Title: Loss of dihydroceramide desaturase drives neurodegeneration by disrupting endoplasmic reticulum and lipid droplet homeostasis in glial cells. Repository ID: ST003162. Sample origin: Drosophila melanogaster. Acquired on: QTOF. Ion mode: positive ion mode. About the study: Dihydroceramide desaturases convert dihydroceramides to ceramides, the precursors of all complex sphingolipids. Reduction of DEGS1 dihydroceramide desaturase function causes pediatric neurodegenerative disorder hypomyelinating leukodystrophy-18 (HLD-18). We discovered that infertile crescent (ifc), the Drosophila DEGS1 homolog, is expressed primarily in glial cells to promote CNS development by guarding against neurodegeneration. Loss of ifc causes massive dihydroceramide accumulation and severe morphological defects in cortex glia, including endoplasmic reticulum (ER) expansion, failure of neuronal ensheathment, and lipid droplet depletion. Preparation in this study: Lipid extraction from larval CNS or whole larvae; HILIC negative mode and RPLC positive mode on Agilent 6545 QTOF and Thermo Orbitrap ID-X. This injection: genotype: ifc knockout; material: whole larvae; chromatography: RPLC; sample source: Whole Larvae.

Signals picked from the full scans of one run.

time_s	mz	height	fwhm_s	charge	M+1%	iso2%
1399	817.667	1.8e3	9	1	62	-
1400	880.831	6.3e3	15	1	64	25
1400	129.102	1.4e3	12	-	-	-
1400	853.801	1.4e3	16	-	-	-
1400	1290.402	1.7e3	5	1	120	-
1401	892.832	8.8e3	6	1	58	-
1401	843.684	3.8e3	6	1	80	-
1401	867.820	2.5e3	8	-	-	-
1401	918.848	7.2e3	6	1	58	-
1401	869.699	4.7e3	6	1	51	25
1401	889.796	1.9e3	5	-	-	-
1403	944.864	4.2e3	6	1	59	-
1403	274.157	1.4e3	4	-	-	-
1404	879.741	6.8e3	6	1	60	23
1404	958.879	6.0e3	6	1	57	28
1404	984.895	3.3e3	6	1	68	-
1404	895.715	3.3e3	6	1	52	-
1404	1351.371	2.4e3	5	1	93	69
1404	921.730	1.7e3	7	1	60	-
1404	1350.370	1.6e3	5	-	-	-
1404	916.824	1.4e3	7	-	-	-
1404	927.813	1.4e3	8	-	-	-
1405	905.756	4.0e3	6	1	66	28
1405	970.879	2.2e3	7	1	60	-
1408	831.683	1.5e3	8	-	-	-
1409	815.709	3.9e3	9	1	63	-
1409	837.772	3.8e3	10	-	-	-
1409	841.725	2.3e3	9	-	-	-
1409	1365.423	1.6e3	3	1	109	84
1411	863.787	2.6e3	10	-	-	-
1411	64.006	2.0e3	3	-	-	-
1411	842.728	1.5e3	10	-	-	-
1411	836.770	6.3e3	9	-	-	-
1411	228.199	1.4e3	7	-	-	-
1412	954.834	1.6e3	14	1	66	-
1413	862.785	3.0e3	10	-	-	-
1413	1426.389	1.5e3	5	1	84	64
1414	123.088	2.4e3	31	-	-	-
1418	910.870	2.1e3	7	-	-	-
1418	920.864	5.8e3	7	1	65	-
